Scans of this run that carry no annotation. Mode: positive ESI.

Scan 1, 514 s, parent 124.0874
mass	I(rel)
123.090	0.192
123.969	0.099
124.036	0.209
124.088	1.000

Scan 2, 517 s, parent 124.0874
mass	I(rel)
123.097	0.084
123.963	0.084
124.034	0.125
124.087	1.000
124.115	0.093

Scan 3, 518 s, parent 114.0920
mass	I(rel)
113.069	0.231
114.032	0.200
114.092	1.000
114.115	0.238

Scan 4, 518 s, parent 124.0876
mass	I(rel)
83.047	0.046
124.087	1.000

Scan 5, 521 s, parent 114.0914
mass	I(rel)
102.076	0.050
114.092	1.000

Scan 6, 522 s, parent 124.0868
mass	I(rel)
83.063	0.064
124.088	1.000

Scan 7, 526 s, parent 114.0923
mass	I(rel)
113.077	0.114
114.064	0.129
114.092	1.000
114.113	0.139

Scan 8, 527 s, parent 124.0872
mass	I(rel)
83.061	0.096
124.087	1.000

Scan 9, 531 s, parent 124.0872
mass	I(rel)
123.057	0.054
123.075	0.064
123.090	0.112
124.087	1.000

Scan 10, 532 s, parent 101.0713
mass	I(rel)
100.512	0.313
101.072	1.000

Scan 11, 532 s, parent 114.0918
mass	I(rel)
113.824	0.141
114.090	1.000
114.117	0.147

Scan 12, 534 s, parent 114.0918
mass	I(rel)
97.060	0.111
114.092	1.000

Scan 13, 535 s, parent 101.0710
mass	I(rel)
100.080	0.163
101.071	1.000
101.108	0.199

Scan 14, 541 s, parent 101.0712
mass	I(rel)
100.074	0.146
101.056	0.194
101.072	1.000
101.118	0.146

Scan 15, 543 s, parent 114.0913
mass	I(rel)
113.111	0.135
114.053	0.127
114.091	1.000
114.117	0.163

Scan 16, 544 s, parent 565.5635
mass	I(rel)
159.136	0.195
281.300	0.221
282.277	0.726
283.282	0.398
299.318	0.336
300.308	0.274
306.030	0.283
309.327	0.239
310.311	0.850
363.219	0.239
486.962	0.292
548.554	0.221
549.627	0.221
565.567	1.000

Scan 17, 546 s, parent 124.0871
mass	I(rel)
96.076	0.035
124.088	1.000

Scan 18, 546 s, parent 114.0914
mass	I(rel)
96.100	0.194
114.092	1.000

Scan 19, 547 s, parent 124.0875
mass	I(rel)
84.903	0.034
124.087	1.000

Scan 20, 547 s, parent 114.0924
mass	I(rel)
96.545	0.117
114.092	1.000

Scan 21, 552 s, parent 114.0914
mass	I(rel)
113.079	0.223
114.021	0.088
114.071	0.196
114.091	1.000

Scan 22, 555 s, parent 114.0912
mass	I(rel)
76.956	0.149
114.092	1.000

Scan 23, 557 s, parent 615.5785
mass	I(rel)
88.051	0.203
115.079	0.172
261.070	0.117
262.839	0.233
277.144	0.110
337.114	0.190
341.297	0.172
349.302	0.227
479.870	0.184
487.869	0.160
600.647	0.117
612.408	0.153
613.454	0.209
615.583	1.000

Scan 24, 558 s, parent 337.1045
mass	I(rel)
190.900	0.156
221.154	0.163
227.114	0.170
279.163	0.156
308.187	0.109
319.263	0.143
319.287	0.245
335.235	0.143
337.104	1.000

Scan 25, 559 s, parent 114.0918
mass	I(rel)
114.071	0.132
114.093	1.000
114.484	0.044

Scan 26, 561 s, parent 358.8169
mass	I(rel)
163.076	0.203
173.075	0.163
196.075	0.244
234.105	0.187
253.185	0.203
311.180	0.203
311.218	0.358
313.196	0.106
333.975	0.122
357.181	0.252
357.225	1.000

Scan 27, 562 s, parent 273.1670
mass	I(rel)
150.108	0.211
206.894	0.211
232.979	0.211
273.169	1.000

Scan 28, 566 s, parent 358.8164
mass	I(rel)
145.021	0.193
191.908	0.290
208.931	0.149
280.176	0.202
303.188	0.158
323.150	0.193
331.164	0.140
356.285	0.202
357.166	0.254
357.198	0.193
357.225	1.000

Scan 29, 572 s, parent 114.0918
mass	I(rel)
98.020	0.145
114.092	1.000

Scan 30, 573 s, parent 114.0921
mass	I(rel)
114.092	1.000

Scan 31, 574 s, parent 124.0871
mass	I(rel)
123.053	0.036
123.090	0.119
124.088	1.000
124.130	0.049

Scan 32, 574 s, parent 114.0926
mass	I(rel)
92.388	0.170
114.093	1.000

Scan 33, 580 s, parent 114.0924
mass	I(rel)
113.107	0.072
114.090	1.000

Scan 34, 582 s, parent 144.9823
mass	I(rel)
82.094	0.055
103.955	0.128
117.950	0.239
121.965	0.780
121.988	0.422
122.984	0.303
140.091	0.147
144.981	1.000

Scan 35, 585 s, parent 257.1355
mass	I(rel)
80.954	0.168
147.085	0.263
152.171	1.000
215.140	0.168
238.875	0.139
241.081	0.146

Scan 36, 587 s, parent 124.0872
mass	I(rel)
123.091	0.096
123.858	0.059
124.086	1.000
124.122	0.108

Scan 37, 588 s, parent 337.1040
mass	I(rel)
80.079	0.044
87.039	0.129
180.873	0.088
233.076	0.068
281.139	0.092
320.244	0.092
320.294	0.139
335.146	0.054
335.183	0.184
335.190	0.105
337.107	1.000

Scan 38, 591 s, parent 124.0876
mass	I(rel)
83.059	0.048
124.088	1.000

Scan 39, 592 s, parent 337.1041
mass	I(rel)
87.054	0.186
151.095	0.147
227.141	0.167
245.029	0.038
295.151	0.103
299.130	0.160
304.694	0.038
318.839	0.083
335.137	0.167
335.213	0.103
337.103	1.000

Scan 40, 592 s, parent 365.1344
mass	I(rel)
80.948	0.177
198.848	0.159
206.897	0.124
285.255	0.133
307.153	0.363
324.145	0.150
325.211	0.203
347.212	0.177
363.174	0.221
363.295	0.150
365.137	1.000

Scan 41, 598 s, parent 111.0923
mass	I(rel)
110.071	0.363
111.019	0.175
111.075	0.363
111.091	1.000

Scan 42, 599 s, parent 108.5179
mass	I(rel)
74.941	0.250
80.929	0.487
90.953	0.434
97.011	0.368
98.014	1.000
98.961	0.355
100.009	0.526
101.010	0.368
101.066	0.145
105.971	0.421

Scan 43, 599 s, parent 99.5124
mass	I(rel)
74.938	0.588
79.017	0.412
87.001	0.447
88.004	1.000
88.022	0.435
89.002	0.894
90.008	0.400
91.033	0.353
92.946	0.353
94.947	0.400
96.893	0.435
97.009	0.765
98.004	0.482

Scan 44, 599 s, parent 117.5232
mass	I(rel)
98.963	0.719
112.960	1.000
115.964	0.938

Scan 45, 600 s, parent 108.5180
mass	I(rel)
86.012	0.526
88.002	0.684
89.000	1.000
89.964	0.842
90.950	0.868
91.011	0.816
96.008	0.790
98.011	0.895
106.012	0.842

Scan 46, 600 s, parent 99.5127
mass	I(rel)
79.019	0.406
87.001	0.469
88.005	1.000
88.026	0.453
97.011	0.688
97.033	0.531
98.006	0.531

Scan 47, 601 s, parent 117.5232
mass	I(rel)
98.516	1.000
98.961	0.683
100.025	0.878
101.024	0.610

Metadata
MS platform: maXis
Study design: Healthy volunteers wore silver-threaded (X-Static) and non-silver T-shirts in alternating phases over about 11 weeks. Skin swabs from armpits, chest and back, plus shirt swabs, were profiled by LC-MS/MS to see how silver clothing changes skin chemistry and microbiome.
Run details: run type: blank; method: reverse phase C18, positive ESI, Maxis Impact II
Dataset: Lululemon clothes study
Tags: clothes, beauty
MassIVE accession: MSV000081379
